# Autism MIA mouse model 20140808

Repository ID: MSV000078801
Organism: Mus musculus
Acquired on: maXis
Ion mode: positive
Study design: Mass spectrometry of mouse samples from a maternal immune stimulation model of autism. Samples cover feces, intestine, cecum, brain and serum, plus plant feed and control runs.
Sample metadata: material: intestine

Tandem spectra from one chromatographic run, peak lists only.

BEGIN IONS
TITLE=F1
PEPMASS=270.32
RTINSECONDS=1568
65.66 15
155.92 15
156.18 14
158.19 57
173.13 13
176.94 14
180.94 14
206.04 15
210.71 17
212.93 16
219.12 13
221.93 14
228.12 19
240.42 14
248.65 14
249.95 15
251.33 23
253.14 14
257.59 19
261.14 16
270.32 100
270.38 22
END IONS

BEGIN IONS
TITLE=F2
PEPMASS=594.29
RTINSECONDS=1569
130.05 19
227.18 23
291.15 21
307.35 19
426.83 19
427.93 28
463.69 23
469.85 22
493.15 20
516.55 21
534.77 36
539.36 19
540.26 20
541.26 21
549.26 28
554.25 57
565.86 26
571.79 27
572.25 100
573.27 40
573.33 26
574.26 40
END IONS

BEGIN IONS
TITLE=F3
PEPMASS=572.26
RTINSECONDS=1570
171.11 18
227.18 16
241.16 15
290.90 22
351.07 16
421.18 18
429.35 16
432.12 15
440.56 16
455.48 18
457.45 16
460.85 16
478.49 18
518.22 17
525.25 16
525.62 16
543.93 18
554.03 15
554.25 43
554.30 17
570.23 32
572.25 100
END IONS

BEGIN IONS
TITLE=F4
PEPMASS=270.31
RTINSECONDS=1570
95.10 25
124.99 19
128.50 23
137.13 21
146.51 18
153.07 22
155.11 25
156.19 19
157.55 25
158.19 32
161.14 20
186.29 22
208.08 23
212.92 18
224.13 18
224.69 25
234.95 18
234.98 23
242.92 20
246.09 26
252.64 27
270.31 100
END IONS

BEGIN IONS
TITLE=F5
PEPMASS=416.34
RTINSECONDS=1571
61.09 35
135.06 26
144.10 30
187.03 29
201.16 39
213.45 30
248.05 25
253.13 25
293.56 26
309.05 30
326.36 42
345.98 26
360.85 38
363.61 34
364.60 42
368.89 28
369.67 34
370.83 28
386.37 30
393.88 35
414.58 30
416.34 100
END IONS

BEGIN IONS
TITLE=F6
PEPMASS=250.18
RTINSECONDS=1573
140.92 26
162.98 26
164.92 27
176.58 26
176.94 27
191.94 29
197.90 26
198.92 43
200.95 62
205.45 37
207.92 26
207.99 28
208.95 33
212.92 30
214.95 36
216.94 45
217.95 42
220.44 29
227.44 30
228.94 40
233.43 40
250.18 100
END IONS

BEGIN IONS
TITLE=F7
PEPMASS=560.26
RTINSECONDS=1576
336.26 3
374.61 3
378.83 3
383.74 3
427.11 4
429.67 4
495.55 3
495.94 3
503.21 3
511.55 3
521.74 3
522.34 4
522.73 4
529.01 3
537.01 3
538.29 4
554.25 4
557.25 15
557.75 5
558.25 15
560.26 100
560.35 7
END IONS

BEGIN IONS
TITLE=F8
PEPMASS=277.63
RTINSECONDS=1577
125.99 28
143.09 40
145.10 32
163.98 30
172.13 29
187.55 32
190.54 36
193.56 32
197.56 34
227.58 62
234.59 31
235.98 29
250.09 35
250.61 41
251.11 29
259.62 37
260.63 30
261.63 30
268.62 100
269.13 53
275.62 30
277.63 65
END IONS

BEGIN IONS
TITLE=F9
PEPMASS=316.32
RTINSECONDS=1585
133.10 21
193.55 12
200.56 12
204.97 15
214.58 14
217.05 13
220.57 12
228.09 12
233.07 12
242.58 13
254.60 13
259.62 13
268.62 31
269.13 20
277.63 38
278.13 19
280.64 12
285.62 13
287.13 13
289.14 13
299.11 15
316.32 100
END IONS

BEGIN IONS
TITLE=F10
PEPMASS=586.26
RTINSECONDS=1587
223.15 21
297.12 26
337.25 58
338.26 24
504.24 26
520.91 21
522.23 43
532.24 33
533.23 26
536.56 24
538.26 34
550.24 48
551.25 37
554.24 100
554.59 29
555.26 62
555.90 28
556.25 24
566.76 21
568.27 38
575.25 25
583.72 22
END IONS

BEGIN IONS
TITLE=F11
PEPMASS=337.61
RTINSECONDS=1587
162.20 23
190.03 23
192.56 28
269.64 34
278.58 22
288.09 22
289.14 22
291.61 22
296.60 22
304.51 23
305.61 52
307.61 22
311.10 22
314.61 100
317.63 27
319.61 24
323.62 40
324.12 27
328.61 78
333.12 26
334.64 26
337.61 62
END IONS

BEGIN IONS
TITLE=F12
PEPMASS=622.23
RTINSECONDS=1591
101.06 13
283.02 10
385.64 11
447.38 10
500.21 12
554.25 33
555.25 24
557.28 10
558.21 31
560.26 13
560.29 13
560.35 10
576.23 100
577.23 35
578.23 13
579.27 10
581.35 12
583.23 10
592.55 10
594.23 20
594.29 15
622.24 43
END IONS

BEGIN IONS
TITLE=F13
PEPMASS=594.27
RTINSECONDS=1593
85.07 41
105.07 46
118.03 55
185.99 48
204.00 43
213.17 41
334.68 49
462.26 100
463.27 47
529.76 72
531.24 43
531.78 53
540.24 55
541.25 72
546.27 98
546.75 56
547.27 61
554.24 98
556.24 65
574.17 53
576.28 55
591.25 70
END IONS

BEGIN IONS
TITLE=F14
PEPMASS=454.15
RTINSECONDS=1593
143.29 32
220.91 28
296.59 35
316.62 32
357.56 34
378.18 34
383.58 37
384.10 34
392.58 100
392.68 46
393.08 37
406.80 36
415.53 35
417.10 33
419.20 29
420.61 35
423.11 41
423.46 40
427.13 34
431.74 41
436.56 32
437.73 35
END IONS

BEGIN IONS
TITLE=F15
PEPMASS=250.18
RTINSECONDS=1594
73.79 6
86.76 7
93.41 6
98.57 7
99.52 6
143.08 6
147.02 7
155.09 7
167.92 6
168.10 7
180.96 9
181.08 6
182.97 6
198.92 6
214.59 7
221.95 6
224.13 7
234.93 5
234.96 12
240.61 6
250.18 100
250.24 9
END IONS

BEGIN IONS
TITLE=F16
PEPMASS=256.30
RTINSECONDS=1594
78.38 10
98.32 10
105.34 11
115.49 11
128.21 13
156.98 14
167.92 10
184.83 10
202.25 12
213.26 11
216.92 12
218.94 10
228.17 10
230.93 14
233.04 15
235.00 10
236.00 11
236.96 10
248.98 10
252.94 11
256.19 12
256.30 100
END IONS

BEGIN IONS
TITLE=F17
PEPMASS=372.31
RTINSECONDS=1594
48.10 27
56.70 29
121.10 31
131.09 34
185.14 27
210.19 27
215.60 36
227.15 38
297.58 30
306.07 30
313.20 29
319.23 33
322.60 32
327.62 31
329.13 29
331.62 36
338.02 26
352.60 30
354.48 35
355.26 70
356.27 43
372.31 100
END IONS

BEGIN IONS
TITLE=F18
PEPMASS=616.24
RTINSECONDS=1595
499.78 44
554.25 100
555.24 55
556.25 56
559.03 43
563.25 38
564.25 55
566.22 51
568.76 41
573.22 59
574.24 65
576.21 53
594.27 40
600.30 41
604.21 47
604.69 41
613.00 39
613.24 77
613.73 42
613.77 38
614.25 41
616.23 55
END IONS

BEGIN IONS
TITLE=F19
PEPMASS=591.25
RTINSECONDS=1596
237.17 46
245.96 46
337.25 55
366.20 44
501.26 43
511.23 53
532.76 43
538.25 65
539.25 62
541.27 46
546.28 89
546.77 90
554.25 97
555.27 46
558.20 44
558.27 47
559.92 50
560.25 100
576.26 54
586.72 46
588.23 64
589.25 59
END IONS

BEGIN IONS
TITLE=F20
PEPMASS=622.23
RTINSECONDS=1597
182.48 18
346.17 19
552.47 19
554.24 46
555.25 18
559.22 22
559.31 18
560.26 47
572.26 18
573.22 31
576.23 100
577.23 65
578.23 18
592.25 20
593.57 18
594.24 28
605.24 32
614.22 20
619.25 22
619.28 18
622.23 64
622.30 23
END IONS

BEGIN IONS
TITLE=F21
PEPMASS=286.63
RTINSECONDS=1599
59.70 13
145.11 12
146.94 14
158.98 14
181.55 14
181.97 13
187.17 12
198.14 13
220.93 21
221.59 14
241.10 16
247.08 13
251.91 14
259.62 20
268.62 100
270.13 13
274.03 15
275.65 16
276.11 12
277.13 15
277.63 15
279.12 14
END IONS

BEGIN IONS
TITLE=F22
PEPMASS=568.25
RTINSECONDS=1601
252.56 47
334.15 53
416.97 45
423.19 40
490.32 43
496.29 42
502.21 43
514.18 46
515.20 43
516.19 100
517.20 79
522.25 48
529.23 43
529.66 42
530.79 45
534.17 53
538.75 42
539.25 68
546.77 44
554.24 58
556.77 42
565.10 42
END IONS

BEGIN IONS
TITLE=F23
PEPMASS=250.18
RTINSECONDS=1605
79.11 24
128.06 29
132.90 22
149.06 28
151.58 32
164.93 32
165.43 33
167.91 31
178.43 21
186.93 20
198.93 52
201.94 24
207.94 30
214.92 20
216.93 25
218.98 30
223.02 32
230.92 28
234.95 52
243.55 28
250.13 21
250.18 100
END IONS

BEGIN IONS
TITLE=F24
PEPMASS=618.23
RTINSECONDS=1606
402.19 34
473.22 41
481.10 38
485.16 37
519.19 37
525.08 48
527.83 44
550.52 45
554.07 42
554.25 100
555.24 44
558.22 46
564.26 36
566.50 44
567.54 37
573.24 52
574.23 37
576.23 34
580.32 37
582.72 35
591.47 35
605.72 37
END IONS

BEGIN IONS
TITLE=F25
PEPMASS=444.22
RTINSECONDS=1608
105.07 40
152.06 40
184.06 42
323.61 43
338.10 35
351.39 48
383.59 38
387.51 42
389.47 35
392.59 34
394.57 53
406.45 43
413.57 41
414.07 36
422.56 45
423.57 43
423.74 42
425.07 44
431.58 35
442.35 100
442.39 40
442.60 40
END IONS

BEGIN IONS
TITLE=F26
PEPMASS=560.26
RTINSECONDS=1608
148.12 5
254.13 5
293.23 5
430.15 5
448.83 4
457.50 5
504.24 4
506.23 5
513.07 6
514.82 4
520.21 5
521.99 5
532.57 5
550.79 5
553.54 6
554.23 10
557.25 14
557.26 8
557.48 4
558.25 14
558.74 4
560.26 100
END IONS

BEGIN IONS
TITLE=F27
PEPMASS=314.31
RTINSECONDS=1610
100.07 31
147.10 27
152.95 29
178.12 36
183.04 30
183.24 31
248.95 35
250.04 39
258.90 44
272.06 29
276.93 35
277.63 32
289.27 31
291.90 29
294.90 32
294.93 54
296.29 100
298.30 36
298.90 36
299.09 39
305.61 38
314.30 29
END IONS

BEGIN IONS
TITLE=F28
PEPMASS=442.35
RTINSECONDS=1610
85.03 32
107.09 31
287.60 35
305.62 34
311.19 35
335.71 35
354.07 43
356.10 33
371.10 38
376.82 32
399.04 34
406.91 36
409.56 39
410.17 40
421.24 32
421.56 56
422.58 38
432.07 39
432.57 78
440.72 33
442.13 32
442.35 100
END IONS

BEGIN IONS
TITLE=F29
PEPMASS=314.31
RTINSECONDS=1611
56.52 42
100.11 50
123.12 45
140.96 38
198.15 41
231.87 41
262.12 51
268.10 41
269.12 44
278.93 46
280.15 39
282.03 50
292.42 43
294.92 55
295.64 38
296.29 67
299.57 50
299.64 47
307.95 38
311.67 41
312.70 54
314.30 100
END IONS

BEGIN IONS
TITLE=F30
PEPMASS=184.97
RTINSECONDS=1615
63.44 24
97.95 26
99.96 23
108.47 23
108.66 23
122.47 24
123.99 28
124.97 22
126.97 27
127.09 27
133.98 100
134.48 22
134.98 43
137.66 23
142.98 30
156.97 28
159.49 24
163.97 24
166.95 25
170.99 23
172.96 22
173.07 25
END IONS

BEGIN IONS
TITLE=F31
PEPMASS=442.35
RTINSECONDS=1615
68.58 15
161.57 16
175.75 17
233.91 16
271.14 15
284.30 14
306.59 16
327.88 16
330.20 15
330.55 15
344.59 16
360.84 17
386.16 15
387.71 17
395.06 17
395.52 15
397.35 16
398.90 15
411.31 15
419.30 15
423.10 15
442.36 100
END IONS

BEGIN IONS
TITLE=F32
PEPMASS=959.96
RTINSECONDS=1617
202.12 17
452.00 16
551.79 26
554.25 17
558.13 14
620.33 21
698.18 14
747.84 13
750.17 17
754.58 13
788.31 28
789.69 13
873.70 13
882.66 15
903.82 15
923.83 19
936.11 13
939.15 16
955.64 16
957.96 21
959.96 100
960.09 16
END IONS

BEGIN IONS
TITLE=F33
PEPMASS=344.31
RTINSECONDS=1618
53.26 19
199.99 23
253.90 27
264.92 17
270.29 22
272.99 17
281.20 17
288.90 27
290.90 22
294.12 16
300.29 31
301.57 17
305.12 22
310.11 19
312.23 24
312.39 22
315.07 17
316.90 18
320.12 18
322.09 19
340.92 17
344.32 100
END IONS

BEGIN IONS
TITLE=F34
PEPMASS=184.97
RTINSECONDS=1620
97.97 37
98.97 45
106.97 49
115.97 55
116.96 51
118.94 40
125.98 35
126.97 37
127.94 35
127.96 38
133.98 100
134.48 43
134.96 37
135.48 40
135.98 41
136.49 46
140.99 58
142.98 56
143.99 50
156.59 53
161.73 59
184.97 45
END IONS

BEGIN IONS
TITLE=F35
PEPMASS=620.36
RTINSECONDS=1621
74.50 38
162.02 35
241.33 28
255.28 28
275.29 33
296.25 39
323.23 32
358.87 42
428.87 32
449.81 28
455.22 34
459.32 42
481.33 43
492.31 36
552.54 40
559.24 33
560.75 34
575.35 29
576.22 30
582.51 32
620.34 35
620.38 100
END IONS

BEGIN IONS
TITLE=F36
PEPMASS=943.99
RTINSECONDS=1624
307.13 35
347.47 41
643.34 17
676.30 23
706.15 34
708.78 13
755.25 17
770.22 26
780.34 24
802.33 37
854.35 23
871.77 30
877.03 19
884.02 26
888.42 23
892.40 20
900.56 21
902.90 17
928.47 19
943.60 21
943.99 100
944.10 28
END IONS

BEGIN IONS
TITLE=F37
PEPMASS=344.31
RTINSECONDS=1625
113.03 50
212.56 49
240.12 46
244.11 47
258.10 47
264.26 73
270.28 89
271.29 53
279.88 44
282.28 100
289.90 53
290.82 47
299.12 47
300.29 72
307.97 46
310.30 47
310.88 44
312.05 47
325.96 47
328.32 62
341.62 49
344.31 80
END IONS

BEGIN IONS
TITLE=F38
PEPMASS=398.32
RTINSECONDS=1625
51.32 21
111.09 26
140.92 19
185.01 23
214.92 19
228.90 21
254.15 22
301.90 23
311.00 22
314.88 21
326.91 27
327.20 25
331.83 20
333.24 22
335.11 20
340.87 20
353.95 26
366.87 25
373.14 21
375.87 25
385.10 23
398.33 100
END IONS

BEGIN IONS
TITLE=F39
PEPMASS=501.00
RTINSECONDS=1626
131.09 41
159.12 44
175.15 48
198.06 47
208.06 47
214.74 47
323.86 50
338.30 44
339.26 42
348.76 42
388.64 46
414.29 49
417.18 50
434.22 44
440.04 42
444.56 45
444.60 41
449.83 50
452.35 42
464.29 100
464.34 40
465.29 50
END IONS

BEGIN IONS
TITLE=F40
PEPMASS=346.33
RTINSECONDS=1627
129.06 33
196.52 31
207.11 27
222.99 24
249.18 28
258.17 25
282.61 31
284.90 27
289.89 30
294.97 27
296.93 29
300.29 25
304.64 27
311.81 25
311.90 28
323.42 31
326.31 31
328.32 28
328.41 30
339.01 26
344.31 45
346.33 100
END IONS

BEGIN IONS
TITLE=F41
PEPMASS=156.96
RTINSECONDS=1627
97.96 38
98.95 44
99.93 26
101.61 11
106.96 34
107.00 29
107.28 9
113.96 27
115.97 100
116.98 34
122.99 25
124.97 66
125.00 28
128.95 26
133.98 63
134.94 39
134.98 31
136.09 29
140.95 25
142.98 89
143.25 10
144.00 17
END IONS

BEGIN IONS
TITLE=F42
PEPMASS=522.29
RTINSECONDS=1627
148.01 36
208.06 25
256.17 23
319.88 23
349.52 27
448.32 27
451.97 30
466.25 32
467.86 28
480.48 49
486.27 35
491.81 23
498.49 100
498.54 28
504.42 30
507.49 65
507.97 22
508.01 28
510.11 29
516.50 22
522.24 22
522.30 40
END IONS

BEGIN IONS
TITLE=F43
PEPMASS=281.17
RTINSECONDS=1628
161.14 48
171.07 43
173.96 39
190.64 41
194.94 33
195.99 39
202.95 46
206.88 31
221.01 31
225.19 38
231.93 36
234.97 37
237.64 45
238.18 35
245.60 34
245.94 38
250.57 39
265.59 36
269.63 38
270.93 39
281.17 100
281.44 36
END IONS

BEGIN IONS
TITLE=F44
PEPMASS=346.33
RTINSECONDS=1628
71.18 41
100.86 37
187.03 38
252.27 39
269.05 39
282.13 39
292.48 38
294.88 38
300.10 38
300.29 46
306.55 56
308.90 39
310.11 52
310.30 56
311.87 43
316.56 44
317.63 42
317.89 54
326.11 44
327.41 39
344.32 100
346.34 94
END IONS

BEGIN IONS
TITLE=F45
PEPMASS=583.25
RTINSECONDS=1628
97.05 24
148.07 22
272.92 28
313.22 22
340.86 23
343.14 36
343.16 25
383.20 26
390.18 22
494.79 24
495.19 23
496.80 25
498.23 27
500.77 28
502.79 23
508.74 25
537.01 26
539.55 26
540.26 26
563.48 29
566.21 25
583.25 100
END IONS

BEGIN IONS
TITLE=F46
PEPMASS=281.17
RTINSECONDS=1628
95.70 39
118.23 40
138.01 44
154.94 36
159.11 40
162.13 41
193.95 43
194.92 42
207.89 43
216.95 48
232.94 45
238.00 45
242.63 40
245.10 49
248.94 41
261.15 42
266.28 55
268.61 41
269.15 40
277.63 42
279.08 38
281.17 100
END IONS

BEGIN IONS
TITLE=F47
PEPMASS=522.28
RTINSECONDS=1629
137.14 36
148.00 59
242.92 34
261.69 37
319.92 38
442.48 41
443.54 38
462.54 35
465.56 34
474.77 47
478.77 37
480.48 35
481.00 36
483.78 34
489.45 38
498.49 100
498.57 37
498.99 54
507.50 67
507.54 40
516.54 38
522.28 90
END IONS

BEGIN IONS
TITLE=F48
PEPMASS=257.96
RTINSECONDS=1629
48.71 30
110.10 28
112.92 32
135.05 28
141.02 35
145.03 32
147.00 30
180.92 30
186.61 39
190.57 31
190.94 28
198.91 44
206.42 37
214.92 32
216.67 29
216.94 30
230.93 30
234.95 32
235.02 35
236.95 34
252.97 32
256.30 100
END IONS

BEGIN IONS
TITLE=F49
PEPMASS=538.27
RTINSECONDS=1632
96.69 51
103.96 34
148.01 49
226.03 37
259.12 48
338.26 36
340.95 35
386.48 36
413.79 44
414.28 41
454.87 44
479.49 45
496.07 45
498.49 53
498.61 41
498.77 37
502.24 35
507.50 86
507.55 43
508.00 38
520.26 63
538.27 100
END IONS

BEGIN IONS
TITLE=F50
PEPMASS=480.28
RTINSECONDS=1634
60.57 33
122.10 40
125.09 33
126.02 39
129.07 33
133.10 39
157.40 42
185.06 44
207.10 40
209.05 36
320.25 34
330.68 46
337.27 45
339.29 50
385.11 39
386.91 42
392.99 45
422.51 37
437.18 46
444.40 41
456.84 38
464.29 100
END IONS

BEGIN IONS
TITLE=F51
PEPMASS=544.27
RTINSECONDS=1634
240.53 23
257.49 25
338.66 23
348.50 23
404.74 21
464.45 20
466.86 20
480.49 44
489.49 23
489.53 20
498.50 100
498.58 23
498.99 31
499.47 21
507.50 73
508.51 24
510.02 33
511.05 30
519.51 22
520.73 24
525.73 25
544.26 36
END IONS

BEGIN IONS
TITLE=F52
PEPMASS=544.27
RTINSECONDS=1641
225.00 26
225.04 26
404.98 34
429.36 27
438.03 27
440.50 28
450.85 31
451.51 34
481.48 40
489.50 59
489.55 42
498.49 100
499.01 28
500.99 29
507.49 69
508.52 41
510.01 50
510.51 28
516.51 30
519.00 38
541.28 32
544.26 34
END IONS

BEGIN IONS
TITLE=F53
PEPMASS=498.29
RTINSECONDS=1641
107.08 37
121.10 29
133.10 25
146.04 32
165.33 34
215.19 32
261.20 28
276.13 26
322.90 25
338.88 37
339.26 33
339.29 35
382.20 29
382.86 28
403.87 27
448.00 34
464.28 100
464.32 46
465.28 38
465.96 33
475.63 30
498.19 28
END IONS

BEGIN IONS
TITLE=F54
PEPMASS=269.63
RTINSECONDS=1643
139.96 40
159.85 49
185.13 39
193.20 40
203.14 40
208.04 40
210.98 43
212.14 100
215.65 37
216.14 42
221.15 38
229.64 36
230.15 39
230.90 41
231.06 48
236.73 38
238.65 39
248.94 36
251.13 46
261.92 44
262.92 37
267.18 39
END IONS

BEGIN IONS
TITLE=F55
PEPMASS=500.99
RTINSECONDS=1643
108.09 29
119.08 29
126.02 36
131.09 28
133.10 33
201.17 31
203.14 35
215.19 33
236.10 27
327.12 28
362.31 28
379.17 30
401.84 38
410.11 36
414.82 28
421.69 29
443.84 35
446.81 37
458.87 31
463.29 29
464.28 100
465.29 36
END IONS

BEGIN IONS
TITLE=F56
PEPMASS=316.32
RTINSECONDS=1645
163.11 40
183.50 33
187.79 40
209.59 36
222.89 43
237.15 38
246.16 39
259.07 46
267.90 34
267.93 41
268.61 40
268.94 44
270.91 37
273.89 44
280.12 46
280.92 33
284.42 38
288.60 36
297.92 43
300.66 46
316.15 34
316.32 100
END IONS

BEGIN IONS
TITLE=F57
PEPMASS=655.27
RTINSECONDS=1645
144.07 20
165.08 21
174.69 20
297.12 64
298.13 34
299.15 23
346.22 18
369.15 35
427.37 18
489.80 19
503.09 17
537.14 17
546.02 17
555.31 18
563.76 16
583.25 41
583.85 20
589.03 17
622.76 18
637.84 22
644.33 17
655.28 100
END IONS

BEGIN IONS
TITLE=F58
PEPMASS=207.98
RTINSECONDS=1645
55.37 36
97.99 39
98.93 35
120.08 37
120.95 39
132.96 26
138.68 36
144.00 32
152.95 27
156.96 26
158.93 34
161.07 29
164.11 44
164.97 29
169.98 49
175.95 46
179.95 41
184.97 100
185.14 29
193.00 50
194.91 32
207.99 37
END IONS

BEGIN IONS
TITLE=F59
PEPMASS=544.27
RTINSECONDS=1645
104.96 32
184.08 30
211.16 29
317.86 30
351.96 33
368.49 35
454.82 30
486.97 38
489.47 38
490.14 34
497.13 32
498.50 100
498.99 67
499.51 28
500.00 35
500.47 30
505.19 30
507.50 54
509.99 84
516.52 31
519.51 35
544.27 41
END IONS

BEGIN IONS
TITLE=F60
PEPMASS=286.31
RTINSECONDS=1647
68.62 33
99.98 38
152.12 41
167.19 40
184.91 37
194.89 32
195.90 49
216.38 40
233.94 33
240.92 31
249.91 32
251.64 41
251.92 48
252.18 35
252.91 32
252.97 34
259.61 36
260.91 34
268.30 100
269.92 79
286.17 34
286.31 73
END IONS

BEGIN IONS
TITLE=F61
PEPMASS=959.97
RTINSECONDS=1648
77.86 12
162.08 12
244.90 16
380.11 17
501.24 14
520.12 12
544.27 11
694.79 11
802.68 15
808.03 12
818.94 13
829.46 12
830.63 11
832.05 12
847.72 13
852.70 16
864.13 12
903.17 18
911.71 13
958.00 11
959.96 100
960.12 13
END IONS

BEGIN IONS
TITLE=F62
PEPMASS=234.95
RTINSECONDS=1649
99.98 21
117.07 27
131.05 28
170.44 21
182.94 29
191.91 20
191.99 21
201.95 30
202.49 21
206.66 22
208.92 22
212.54 20
213.93 23
216.93 25
219.09 22
219.72 23
231.95 20
234.95 100
235.00 26
235.13 20
235.15 20
235.20 23
END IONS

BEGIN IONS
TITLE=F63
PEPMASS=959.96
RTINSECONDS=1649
84.82 11
98.87 8
260.08 9
543.61 12
648.39 12
670.21 9
675.83 10
699.79 14
784.68 9
812.64 10
843.69 9
849.31 8
849.47 14
861.63 7
865.34 12
880.05 15
900.82 10
909.54 7
917.01 7
922.01 13
958.04 9
959.97 100
END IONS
